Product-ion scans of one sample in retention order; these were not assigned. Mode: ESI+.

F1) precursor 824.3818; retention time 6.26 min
229.154 | 100; 440.251 | 67; 491.178 | 60; 562.213 | 37; 534.217 | 29; 212.103 | 23; 473.163 | 20; 647.306 | 17; 288.120 | 16; 376.152 | 16; 563.218 | 15; 492.180 | 13; 217.082 | 13; 441.255 | 12; 230.158 | 11; 648.307 | 9; 535.228 | 8; 427.161 | 6; 358.141 | 6; 245.114 | 6; 452.181 | 6; 445.174 | 6; 275.105 | 6; 344.180 | 6; 230.112 | 6; 343.196 | 5; 619.306 | 5; 185.093 | 5; 517.211 | 5; 284.122 | 5; 544.209 | 5; 314.150 | 4; 442.254 | 4; 213.082 | 4; 167.079 | 4; 247.111 | 4.

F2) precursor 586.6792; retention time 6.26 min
360.192 | 100; 473.276 | 53; 263.139 | 49; 226.157 | 45; 230.113 | 43; 217.136 | 28; 254.150 | 25; 361.193 | 24; 211.144 | 23; 197.129 | 23; 474.280 | 21; 308.198 | 21; 376.222 | 18; 245.129 | 17; 183.148 | 13; 229.155 | 12; 296.198 | 12; 231.114 | 11; 264.139 | 11; 393.254 | 11; 279.167 | 11; 197.164 | 10; 215.137 | 10; 227.155 | 10; 225.161 | 10; 395.261 | 10; 368.196 | 9; 343.191 | 9; 177.112 | 9; 409.242 | 9; 173.098 | 9; 294.182 | 8; 155.087 | 8; 365.221 | 8; 492.317 | 8; 218.138 | 8.

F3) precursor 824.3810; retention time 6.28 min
229.155 | 100; 440.249 | 58; 491.176 | 56; 562.216 | 32; 534.218 | 27; 647.304 | 23; 212.104 | 22; 473.165 | 17; 217.082 | 15; 230.158 | 13; 492.181 | 13; 452.183 | 12; 376.150 | 12; 441.254 | 12; 563.219 | 12; 288.120 | 11; 516.206 | 9; 535.224 | 8; 245.114 | 8; 344.182 | 8; 358.136 | 8; 275.103 | 8; 427.159 | 7; 247.105 | 7; 274.094 | 6; 648.305 | 6; 588.317 | 6; 419.190 | 6; 343.196 | 6; 360.197 | 5; 483.294 | 5; 553.339 | 5; 474.175 | 5; 309.148 | 5; 629.289 | 4; 619.312 | 4.

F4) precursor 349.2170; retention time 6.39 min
225.160 | 100; 197.166 | 69; 120.080 | 54; 173.118 | 21; 195.113 | 13; 195.139 | 13; 198.169 | 13; 277.217 | 12; 226.163 | 10; 132.101 | 9; 121.083 | 9; 155.113 | 9; 125.094 | 8; 196.139 | 8; 295.224 | 8; 189.111 | 7; 149.137 | 7; 167.117 | 7; 98.093 | 7; 213.156 | 6; 247.089 | 6; 169.169 | 6; 109.100 | 6; 159.116 | 6; 182.116 | 6; 278.219 | 6; 342.178 | 6; 211.141 | 6; 209.093 | 6; 192.103 | 5; 279.171 | 5; 322.205 | 5; 285.185 | 5; 138.094 | 5; 207.148 | 5; 286.108 | 5.

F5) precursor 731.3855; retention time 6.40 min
245.114 | 100; 229.154 | 40; 406.199 | 29; 583.321 | 29; 584.328 | 21; 437.204 | 21; 536.268 | 21; 409.210 | 18; 342.181 | 15; 344.177 | 14; 246.118 | 13; 455.270 | 13; 635.330 | 12; 508.273 | 12; 338.136 | 12; 438.208 | 12; 197.129 | 11; 227.105 | 11; 244.131 | 10; 398.175 | 10; 636.339 | 9; 428.211 | 9; 215.139 | 9; 440.243 | 9; 537.264 | 8; 169.133 | 8; 402.179 | 7; 353.229 | 7; 384.213 | 7; 729.385 | 7; 268.202 | 7; 230.165 | 7; 263.136 | 7; 427.274 | 7; 155.088 | 6; 267.137 | 6.

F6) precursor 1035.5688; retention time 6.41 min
245.113 | 100; 583.323 | 28; 827.434 | 24; 638.350 | 15; 828.433 | 14; 246.115 | 13; 1032.610 | 9; 848.458 | 9; 584.327 | 8; 1033.616 | 8; 373.172 | 7; 926.497 | 6; 409.242 | 5; 849.461 | 5; 537.308 | 4; 519.293 | 4; 639.353 | 4.

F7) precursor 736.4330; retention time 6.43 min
406.195 | 100; 407.199 | 22; 307.125 | 11; 408.197 | 4.

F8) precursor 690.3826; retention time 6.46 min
229.154 | 100; 245.114 | 95; 583.324 | 32; 133.086 | 31; 227.067 | 30; 440.249 | 21; 342.180 | 16; 217.135 | 15; 246.121 | 14; 534.219 | 14; 638.353 | 14; 177.110 | 14; 212.102 | 13; 584.325 | 13; 406.200 | 12; 195.114 | 10; 298.100 | 10; 308.163 | 9; 455.263 | 9; 647.303 | 9; 535.222 | 8; 620.340 | 8; 183.111 | 8; 472.300 | 8; 120.083 | 7; 427.269 | 7; 327.199 | 7; 197.126 | 7; 610.352 | 7; 391.234 | 7; 242.148 | 7; 184.107 | 6; 486.269 | 6; 343.184 | 6; 230.111 | 6; 191.125 | 6.

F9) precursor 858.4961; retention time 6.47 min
473.276 | 100; 474.279 | 32; 572.339 | 9; 638.354 | 8; 376.218 | 8; 308.195 | 8; 409.248 | 7; 551.245 | 7; 245.121 | 6; 360.193 | 6; 283.105 | 6; 848.459 | 6; 342.183 | 5; 229.156 | 5; 537.302 | 5; 639.357 | 5; 406.196 | 5; 230.112 | 4; 475.274 | 4.

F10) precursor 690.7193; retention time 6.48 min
245.113 | 100; 229.154 | 85; 227.066 | 44; 133.085 | 28; 177.112 | 25; 583.320 | 24; 440.249 | 23; 212.105 | 22; 455.266 | 17; 217.133 | 17; 534.221 | 15; 406.196 | 14; 215.139 | 13; 326.212 | 11; 298.103 | 11; 638.341 | 11; 183.147 | 10; 535.218 | 10; 584.327 | 10; 472.294 | 10; 230.156 | 9; 189.113 | 9; 342.187 | 8; 230.111 | 8; 647.310 | 8; 203.100 | 8; 244.125 | 8; 221.138 | 8; 246.120 | 7; 355.166 | 7; 197.124 | 7; 267.138 | 7; 283.171 | 7; 629.285 | 7; 308.158 | 7; 201.114 | 6.

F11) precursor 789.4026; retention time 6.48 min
406.194 | 100; 407.199 | 28; 428.216 | 17; 229.153 | 17; 244.130 | 14; 331.160 | 11; 177.112 | 9; 245.116 | 9; 307.124 | 9; 133.085 | 7; 214.086 | 7; 186.093 | 6; 473.281 | 6; 217.121 | 6; 283.174 | 6; 211.140 | 6; 326.201 | 5; 429.220 | 5; 263.137 | 5; 360.197 | 5; 344.179 | 5; 230.115 | 4; 187.103 | 4; 284.120 | 4; 138.090 | 4; 215.137 | 4.

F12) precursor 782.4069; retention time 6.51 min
782.410 | 100; 244.129 | 19; 342.182 | 16; 654.348 | 15; 133.086 | 14; 344.184 | 13; 229.156 | 9; 655.346 | 8; 227.104 | 7; 737.391 | 7; 191.125 | 7; 230.109 | 7; 215.137 | 6; 245.116 | 6; 583.325 | 6; 284.127 | 6; 779.385 | 6; 129.099 | 6; 511.296 | 5; 201.100 | 5; 187.062 | 5; 261.121 | 5; 473.280 | 5; 380.162 | 5; 417.255 | 5; 197.132 | 5; 195.123 | 5; 229.104 | 5; 312.176 | 5; 314.157 | 5; 423.186 | 4; 551.248 | 4; 326.205 | 4; 440.226 | 4; 126.054 | 4; 523.288 | 4.

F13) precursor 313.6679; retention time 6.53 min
273.133 | 100; 206.053 | 26; 274.134 | 17; 301.127 | 10; 178.062 | 9; 116.074 | 8; 188.044 | 7; 207.059 | 4; 183.147 | 4.

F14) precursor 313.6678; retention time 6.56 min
273.134 | 100; 274.137 | 26; 206.055 | 24; 301.129 | 18; 116.071 | 17; 178.061 | 10; 302.132 | 7; 183.145 | 5; 231.113 | 4.

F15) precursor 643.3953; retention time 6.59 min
133.086 | 100; 177.112 | 49; 641.237 | 41; 229.153 | 35; 147.100 | 35; 640.241 | 33; 244.127 | 31; 243.123 | 21; 173.112 | 21; 235.154 | 19; 191.129 | 17; 407.226 | 17; 158.090 | 17; 175.096 | 16; 337.230 | 16; 117.090 | 15; 323.195 | 15; 331.165 | 14; 297.193 | 13; 211.145 | 13; 293.197 | 13; 283.171 | 13; 183.146 | 13; 215.136 | 13; 146.089 | 12; 197.126 | 12; 231.097 | 12; 188.105 | 12; 389.220 | 12; 623.358 | 12; 539.308 | 12; 495.273 | 12; 261.138 | 11; 341.181 | 11; 479.153 | 11; 584.332 | 11.

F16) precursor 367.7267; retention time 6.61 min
154.123 | 100; 182.117 | 54; 295.202 | 52; 267.206 | 36; 244.130 | 32; 147.078 | 16; 227.104 | 14; 130.051 | 8; 169.135 | 8; 155.125 | 7; 296.203 | 6; 249.203 | 5.

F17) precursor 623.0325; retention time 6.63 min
540.006 | 100; 623.031 | 95; 477.989 | 38; 558.016 | 30; 475.992 | 22; 393.971 | 22; 455.985 | 20; 415.971 | 14; 413.977 | 14; 541.010 | 13; 351.961 | 10; 289.943 | 8; 331.955 | 7; 457.982 | 7; 133.085 | 7; 273.134 | 6; 329.960 | 5; 373.962 | 5; 559.017 | 5; 291.939 | 5; 211.145 | 5; 478.991 | 4; 290.929 | 4; 183.149 | 4.

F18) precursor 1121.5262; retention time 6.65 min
1121.527 | 100; 1104.499 | 8; 344.182 | 7; 594.322 | 6; 1032.519 | 6; 365.220 | 6; 229.155 | 5; 244.131 | 5; 1105.513 | 5; 926.485 | 4; 245.110 | 3; 827.412 | 3; 584.328 | 3; 531.281 | 3; 1007.476 | 3; 397.197 | 3; 366.220 | 2; 439.293 | 2; 376.192 | 2; 603.286 | 2; 230.158 | 2; 230.113 | 2; 324.224 | 2; 640.283 | 2; 440.243 | 2; 887.823 | 2; 455.267 | 2; 272.155 | 2; 532.289 | 2; 595.320 | 2; 274.091 | 2; 187.107 | 2; 893.404 | 2; 133.091 | 2; 184.153 | 2; 596.320 | 2.

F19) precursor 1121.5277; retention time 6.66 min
1121.524 | 100; 1104.498 | 12; 594.324 | 8; 1105.498 | 7; 583.321 | 7; 344.178 | 6; 616.305 | 6; 827.430 | 5; 428.215 | 5; 230.114 | 5; 427.263 | 5; 926.494 | 5; 229.151 | 5; 365.214 | 5; 245.111 | 4; 440.245 | 4; 1008.483 | 4; 366.229 | 4; 1007.489 | 4; 648.281 | 4; 337.221 | 4; 274.089 | 4; 376.194 | 4; 399.227 | 4; 342.180 | 4; 359.165 | 3; 338.226 | 3; 595.322 | 3; 326.207 | 3; 373.202 | 3; 350.154 | 3; 596.318 | 3; 473.269 | 3; 709.299 | 2; 624.271 | 2; 480.293 | 2.

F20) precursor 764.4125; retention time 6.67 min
133.085 | 100; 177.111 | 59; 490.163 | 47; 176.038 | 43; 247.076 | 42; 229.157 | 36; 147.101 | 31; 201.124 | 30; 191.125 | 29; 199.095 | 29; 229.115 | 29; 219.081 | 28; 244.091 | 27; 221.135 | 26; 344.186 | 24; 375.134 | 24; 264.098 | 24; 244.126 | 19; 357.175 | 17; 426.154 | 17; 215.135 | 17; 180.105 | 17; 235.151 | 16; 357.123 | 16; 188.102 | 16; 190.120 | 15; 199.182 | 15; 217.119 | 15; 205.147 | 15; 213.105 | 14; 419.230 | 14; 286.143 | 14; 187.149 | 14; 230.122 | 14; 609.348 | 13; 376.181 | 13.

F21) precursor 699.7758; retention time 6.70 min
133.087 | 100; 177.112 | 91; 191.128 | 31; 229.156 | 30; 245.114 | 29; 235.153 | 27; 473.278 | 25; 134.089 | 21; 230.111 | 21; 178.117 | 20; 147.100 | 20; 129.090 | 19; 101.063 | 15; 221.141 | 15; 173.116 | 15; 279.178 | 14; 483.216 | 14; 199.091 | 12; 360.193 | 12; 117.093 | 12; 195.118 | 12; 244.126 | 12; 183.150 | 12; 205.143 | 11; 211.145 | 11; 297.191 | 10; 253.164 | 10; 355.161 | 10; 167.088 | 9; 222.139 | 9; 377.213 | 9; 622.025 | 9; 331.167 | 9; 124.080 | 9; 342.188 | 9; 391.241 | 9.

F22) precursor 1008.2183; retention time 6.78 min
490.159 | 100; 491.162 | 43; 603.239 | 37; 245.110 | 35; 375.136 | 31; 575.244 | 30; 247.069 | 28; 274.092 | 24; 357.117 | 23; 176.038 | 23; 1008.219 | 22; 244.127 | 22; 264.101 | 21; 383.225 | 19; 673.347 | 19; 292.102 | 18; 604.258 | 17; 473.143 | 16; 716.336 | 15; 229.153 | 14; 133.086 | 14; 200.108 | 13; 576.248 | 12; 315.136 | 12; 329.185 | 12; 227.068 | 11; 230.110 | 11; 472.148 | 11; 584.326 | 11; 492.156 | 11; 204.089 | 11; 229.072 | 11; 376.189 | 10; 680.290 | 9; 698.333 | 9; 827.435 | 9.

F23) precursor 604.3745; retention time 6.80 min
133.087 | 100; 177.113 | 89; 147.102 | 22; 235.155 | 21; 131.091 | 19; 175.095 | 19; 199.093 | 18; 191.127 | 18; 129.090 | 17; 146.095 | 17; 205.142 | 16; 221.138 | 15; 173.099 | 14; 102.068 | 14; 173.117 | 14; 451.253 | 13; 229.155 | 12; 509.290 | 12; 166.087 | 11; 188.105 | 11; 158.093 | 11; 134.090 | 11; 195.111 | 10; 189.111 | 10; 239.146 | 10; 283.175 | 10; 175.119 | 10; 375.168 | 9; 323.206 | 9; 553.324 | 9; 287.145 | 9; 154.124 | 9; 224.129 | 8; 523.308 | 8; 117.090 | 8; 491.282 | 8.

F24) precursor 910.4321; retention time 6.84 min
910.430 | 100; 622.031 | 8; 797.353 | 7; 798.353 | 6; 177.111 | 5; 133.087 | 5; 244.128 | 4; 490.158 | 4; 247.079 | 4; 229.153 | 3; 383.234 | 3; 344.181 | 3; 357.173 | 2; 230.112 | 2; 455.269 | 2; 268.171 | 2; 376.185 | 2; 473.286 | 2; 405.213 | 2; 384.227 | 2; 391.221 | 2; 456.202 | 2; 406.203 | 2; 359.156 | 2; 213.086 | 2; 136.075 | 2; 602.200 | 2; 414.196 | 2; 849.727 | 2; 205.151 | 2; 907.488 | 2; 700.303 | 2; 151.084 | 2; 296.193 | 2; 340.158 | 2; 537.317 | 2.

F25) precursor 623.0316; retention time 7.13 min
540.005 | 100; 623.032 | 88; 477.990 | 36; 558.015 | 31; 393.970 | 25; 475.994 | 23; 455.987 | 19; 413.976 | 16; 415.972 | 15; 331.955 | 13; 541.007 | 11; 351.961 | 9; 289.942 | 7; 133.086 | 7; 177.112 | 6; 290.929 | 5; 457.983 | 5; 287.948 | 5; 478.989 | 5; 395.965 | 5; 353.956 | 5; 559.024 | 5; 373.964 | 4.

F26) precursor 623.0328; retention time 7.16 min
623.032 | 100; 540.005 | 93; 477.990 | 35; 558.017 | 32; 393.970 | 20; 455.986 | 18; 475.994 | 17; 413.977 | 13; 415.971 | 11; 541.009 | 10; 331.954 | 9; 351.961 | 7; 133.086 | 7; 457.983 | 6; 177.111 | 5; 395.968 | 5; 289.942 | 5; 269.936 | 4; 478.991 | 4; 329.958 | 4; 291.937 | 4; 125.991 | 4.

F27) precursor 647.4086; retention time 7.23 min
133.085 | 100; 177.111 | 68; 147.103 | 34; 229.155 | 33; 191.127 | 25; 173.120 | 19; 235.152 | 19; 199.094 | 17; 195.118 | 16; 421.243 | 15; 221.138 | 15; 360.186 | 13; 161.116 | 13; 188.105 | 12; 345.186 | 11; 166.088 | 11; 134.088 | 11; 197.129 | 11; 127.076 | 11; 644.010 | 11; 567.334 | 10; 243.117 | 10; 244.125 | 10; 184.122 | 10; 309.185 | 9; 175.117 | 9; 129.092 | 9; 202.120 | 9; 479.289 | 9; 115.075 | 9; 131.091 | 8; 213.107 | 8; 206.143 | 8; 435.258 | 8; 205.142 | 8; 260.166 | 8.

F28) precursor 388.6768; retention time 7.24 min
203.103 | 100; 197.129 | 87; 136.075 | 61; 159.077 | 26; 225.124 | 19; 340.149 | 15; 204.107 | 11; 366.165 | 10; 198.135 | 9; 152.104 | 8; 160.083 | 7; 187.076 | 6; 169.075 | 6; 223.126 | 6; 185.094 | 5; 224.140 | 5; 294.146 | 4.

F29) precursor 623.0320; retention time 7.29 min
623.032 | 100; 540.006 | 97; 477.988 | 39; 558.016 | 31; 475.993 | 23; 393.971 | 21; 455.988 | 19; 415.973 | 14; 331.953 | 13; 413.976 | 13; 541.009 | 11; 457.983 | 8; 351.960 | 7; 133.086 | 6; 287.948 | 5; 373.961 | 5; 559.022 | 5; 290.928 | 5; 125.991 | 5; 289.943 | 5; 395.966 | 4; 353.955 | 4; 352.948 | 4; 478.990 | 4; 333.949 | 4.

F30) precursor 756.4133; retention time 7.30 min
473.277 | 100; 231.078 | 72; 474.162 | 63; 177.112 | 50; 229.120 | 49; 176.037 | 43; 201.125 | 43; 315.128 | 40; 200.103 | 36; 133.085 | 36; 187.142 | 33; 474.276 | 33; 284.161 | 30; 129.099 | 26; 375.130 | 26; 191.128 | 24; 342.206 | 24; 475.173 | 24; 286.135 | 24; 357.178 | 24; 490.165 | 23; 247.073 | 23; 298.107 | 22; 227.177 | 22; 199.180 | 22; 456.154 | 21; 173.113 | 20; 359.141 | 20; 244.092 | 19; 245.107 | 17; 248.106 | 17; 215.136 | 17; 344.183 | 17; 523.317 | 16; 219.077 | 15; 229.156 | 15.

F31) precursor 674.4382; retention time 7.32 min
133.086 | 100; 177.112 | 59; 131.088 | 30; 147.100 | 29; 235.152 | 23; 199.099 | 20; 473.280 | 20; 191.126 | 20; 173.118 | 19; 134.089 | 15; 205.144 | 15; 129.093 | 13; 102.067 | 13; 229.157 | 12; 165.098 | 12; 132.103 | 11; 103.074 | 11; 146.090 | 11; 178.114 | 11; 180.103 | 11; 655.383 | 10; 433.242 | 10; 421.239 | 10; 669.392 | 9; 474.278 | 9; 115.076 | 9; 333.186 | 9; 230.118 | 9; 213.115 | 8; 286.184 | 8; 195.116 | 8; 189.104 | 8; 215.135 | 8; 263.184 | 8; 239.148 | 8; 465.263 | 8.

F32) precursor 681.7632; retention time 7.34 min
133.084 | 100; 177.112 | 80; 191.128 | 23; 147.100 | 22; 221.139 | 22; 173.118 | 19; 129.090 | 18; 229.157 | 18; 213.109 | 17; 161.115 | 14; 180.103 | 14; 146.093 | 13; 153.101 | 13; 230.115 | 13; 260.157 | 13; 622.031 | 13; 493.295 | 13; 392.224 | 12; 435.254 | 12; 195.118 | 11; 178.111 | 11; 160.110 | 11; 235.155 | 11; 143.108 | 10; 202.121 | 10; 625.368 | 10; 389.217 | 10; 230.153 | 10; 465.273 | 9; 165.101 | 9; 203.101 | 9; 567.321 | 9; 363.193 | 9; 238.151 | 9; 403.234 | 9; 175.115 | 9.

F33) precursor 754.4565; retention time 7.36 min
473.276 | 100; 474.280 | 29; 376.223 | 19; 201.123 | 16; 182.118 | 16; 154.122 | 14; 281.186 | 14; 286.140 | 10; 129.104 | 9; 231.079 | 9; 253.192 | 9; 244.093 | 9; 284.162 | 8; 245.127 | 7; 229.118 | 7; 279.169 | 7; 248.108 | 6; 298.103 | 6; 342.184 | 6; 475.285 | 6; 244.128 | 5; 474.166 | 5; 217.134 | 5; 360.189 | 5; 187.142 | 5; 176.036 | 5; 377.225 | 5; 456.158 | 5; 195.113 | 5; 359.139 | 4.

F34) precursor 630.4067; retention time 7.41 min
133.085 | 100; 177.113 | 65; 191.129 | 21; 211.148 | 20; 147.099 | 19; 213.114 | 16; 117.093 | 14; 229.151 | 14; 129.087 | 13; 173.117 | 13; 235.152 | 13; 221.140 | 11; 275.112 | 11; 625.377 | 11; 206.147 | 11; 447.260 | 10; 199.096 | 10; 182.122 | 10; 205.145 | 10; 101.058 | 10; 477.261 | 10; 231.126 | 9; 627.264 | 9; 628.272 | 9; 523.297 | 9; 153.106 | 9; 131.091 | 9; 109.077 | 9; 143.109 | 8; 347.206 | 8; 180.110 | 8; 279.173 | 8; 493.291 | 8; 116.069 | 8; 174.114 | 8; 187.109 | 8.

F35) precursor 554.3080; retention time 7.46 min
245.113 | 100; 342.180 | 35; 455.266 | 22; 281.187 | 19; 154.121 | 14; 360.191 | 14; 177.112 | 12; 182.116 | 11; 427.271 | 11; 343.180 | 10; 456.272 | 10; 253.193 | 10; 120.083 | 10; 263.139 | 9; 129.090 | 8; 173.096 | 7; 153.101 | 7; 131.091 | 7; 229.154 | 6; 209.091 | 6; 246.114 | 5; 472.294 | 5; 486.270 | 5; 195.113 | 5; 356.147 | 5; 147.097 | 5; 230.159 | 5; 217.130 | 5; 355.165 | 5; 494.280 | 4; 428.268 | 4; 197.127 | 4; 173.114 | 4; 117.089 | 4; 233.126 | 4.

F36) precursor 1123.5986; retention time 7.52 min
539.287 | 100; 652.369 | 90; 344.182 | 79; 295.165 | 62; 583.325 | 59; 392.217 | 56; 780.430 | 41; 653.374 | 37; 472.239 | 33; 540.289 | 30; 511.289 | 29; 455.265 | 19; 585.323 | 19; 781.433 | 18; 296.171 | 17; 584.326 | 17; 345.182 | 16; 454.230 | 16; 486.269 | 12; 512.283 | 11; 227.099 | 11; 624.366 | 11; 455.224 | 10; 342.176 | 9; 409.217 | 9; 473.259 | 9; 654.369 | 9; 393.212 | 8; 1120.459 | 8; 355.168 | 7; 314.181 | 7; 473.292 | 7; 244.127 | 7; 1119.448 | 6; 229.156 | 6; 437.199 | 6.

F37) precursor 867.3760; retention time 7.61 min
453.166 | 100; 454.171 | 26; 437.195 | 26; 455.168 | 12; 438.199 | 7; 473.284 | 5.

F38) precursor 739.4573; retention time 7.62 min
437.193 | 100; 247.076 | 89; 360.159 | 72; 332.162 | 48; 438.198 | 38; 176.037 | 30; 177.112 | 22; 219.079 | 22; 248.079 | 19; 229.155 | 19; 218.149 | 18; 133.087 | 17; 473.277 | 16; 129.105 | 15; 254.150 | 15; 326.149 | 13; 191.129 | 12; 333.167 | 12; 272.164 | 11; 343.227 | 10; 235.155 | 10; 314.153 | 9; 459.227 | 9; 183.145 | 8; 361.163 | 8; 323.140 | 8; 215.136 | 8; 242.181 | 8; 395.235 | 7; 296.165 | 7; 460.231 | 7; 120.082 | 7; 101.063 | 7; 200.136 | 7; 244.130 | 7; 229.066 | 6.

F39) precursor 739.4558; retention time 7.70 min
247.075 | 100; 360.158 | 71; 332.163 | 55; 176.037 | 44; 219.080 | 16; 218.149 | 15; 365.218 | 14; 129.102 | 14; 248.077 | 14; 333.166 | 13; 361.161 | 13; 478.305 | 11; 459.227 | 11; 147.112 | 9; 242.186 | 8; 437.192 | 8; 254.151 | 8; 626.423 | 8; 268.166 | 7; 314.155 | 7; 272.158 | 7; 385.244 | 7; 371.228 | 6; 725.495 | 5; 249.071 | 5; 362.156 | 5; 258.144 | 5; 296.162 | 5; 342.148 | 5; 456.319 | 5; 593.324 | 5; 739.449 | 5; 353.221 | 5; 343.235 | 5; 120.082 | 5; 706.420 | 5.

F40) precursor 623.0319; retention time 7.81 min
540.006 | 100; 623.032 | 97; 477.989 | 39; 558.015 | 34; 475.993 | 30; 455.987 | 23; 393.970 | 20; 413.976 | 15; 331.954 | 11; 541.006 | 11; 351.961 | 10; 415.973 | 9; 289.942 | 7; 269.936 | 6; 457.983 | 5; 353.955 | 5; 395.965 | 5; 478.988 | 5; 333.948 | 4; 373.965 | 4; 290.930 | 4; 245.937 | 4.

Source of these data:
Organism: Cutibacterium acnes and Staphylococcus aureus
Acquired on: maXis
This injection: method: C18 reversed phase, maXis Q-TOF, ESI positive; material: culture XAD16 extract; strain: KPA171202 and JE2; treatment: coculture; extract: methanol-water (4:1); medium: BHI with XAD16; setting: anaerobic
Study: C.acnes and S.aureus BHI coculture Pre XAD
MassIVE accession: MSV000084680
